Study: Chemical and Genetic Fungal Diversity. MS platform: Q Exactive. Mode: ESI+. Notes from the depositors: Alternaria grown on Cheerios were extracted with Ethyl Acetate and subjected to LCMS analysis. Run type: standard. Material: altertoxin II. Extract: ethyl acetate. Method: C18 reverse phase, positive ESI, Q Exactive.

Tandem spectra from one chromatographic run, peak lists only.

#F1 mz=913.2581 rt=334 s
336.0030 17
345.0153 7
350.0547 3
374.0547 5
392.0650 100
393.0678 10
419.1255 3
447.1204 8
448.1274 86
449.1306 11
521.0648 6
537.0610 3
539.0757 8
674.1422 13
698.1426 4
700.1574 3
716.1531 55
717.1561 9

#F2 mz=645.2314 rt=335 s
336.0028 15
345.0154 6
350.0547 3
374.0544 4
390.0631 5
392.0652 87
393.0681 7
405.0855 4
448.1276 100
449.1306 13

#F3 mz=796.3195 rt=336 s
336.0029 10
345.0157 3
374.0551 3
392.0652 74
393.0681 9
448.1277 100
449.1307 14

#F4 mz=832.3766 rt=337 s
230.9820 3
313.0596 3
336.0031 13
345.0156 5
347.1291 6
364.1311 3
365.1397 32
366.1427 4
374.0550 4
383.1501 7
392.0653 100
393.0682 11
406.1663 7
420.1572 3
438.1687 8
448.1277 95
449.1307 13
635.2732 3

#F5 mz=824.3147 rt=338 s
336.0030 12
345.0154 4
374.0550 3
392.0652 84
393.0680 9
448.1277 100
449.1307 13

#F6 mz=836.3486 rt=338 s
336.0030 9
345.0157 3
374.0550 3
392.0652 76
393.0681 10
446.1321 2
448.1277 100
449.1308 16

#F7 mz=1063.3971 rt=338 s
336.0028 3
363.1116 3
392.0653 18
419.1743 100
420.1777 10
448.1276 21
449.1304 2
716.1540 4

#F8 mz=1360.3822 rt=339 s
336.0031 8
392.0652 47
447.1200 10
448.1275 36
521.0651 15
537.0620 8
538.0687 7
539.0759 25
674.1425 42
698.1425 13
715.1543 11
716.1533 100
717.1584 30
921.1354 15
950.1739 12
967.1779 9
968.1840 15
1163.2760 30

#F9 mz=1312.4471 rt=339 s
163.0235 9
336.0027 11
345.0153 4
374.0550 3
392.0651 93
393.0679 20
448.1275 100
449.1304 26
470.1095 2
667.2135 43
668.2166 18

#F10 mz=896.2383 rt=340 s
334.9950 2
336.0033 13
345.0150 5
350.0556 2
374.0557 4
390.0694 2
391.0672 2
392.0653 94
393.0678 10
446.1323 3
447.1205 5
448.1276 100
449.1308 13
700.1581 4
701.1590 2

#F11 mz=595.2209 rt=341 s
147.1165 7
307.0129 83
308.0159 5
334.0353 4
334.0730 6
335.0077 45
362.0671 6
363.0752 18
364.0815 5
369.1138 4
391.0702 94
392.0758 21
398.1174 8
409.0807 8
432.0966 13
455.1743 4
566.2189 5
595.2211 100

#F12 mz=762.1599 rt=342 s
336.0044 7
392.0651 56
393.0674 11
419.1256 14
447.1198 16
448.1282 42
449.1316 7
513.0627 7
521.0656 17
537.0629 11
539.0764 23
565.0548 38
566.0539 7
674.1425 34
675.1443 7
698.1398 9
716.1536 100
717.1571 23
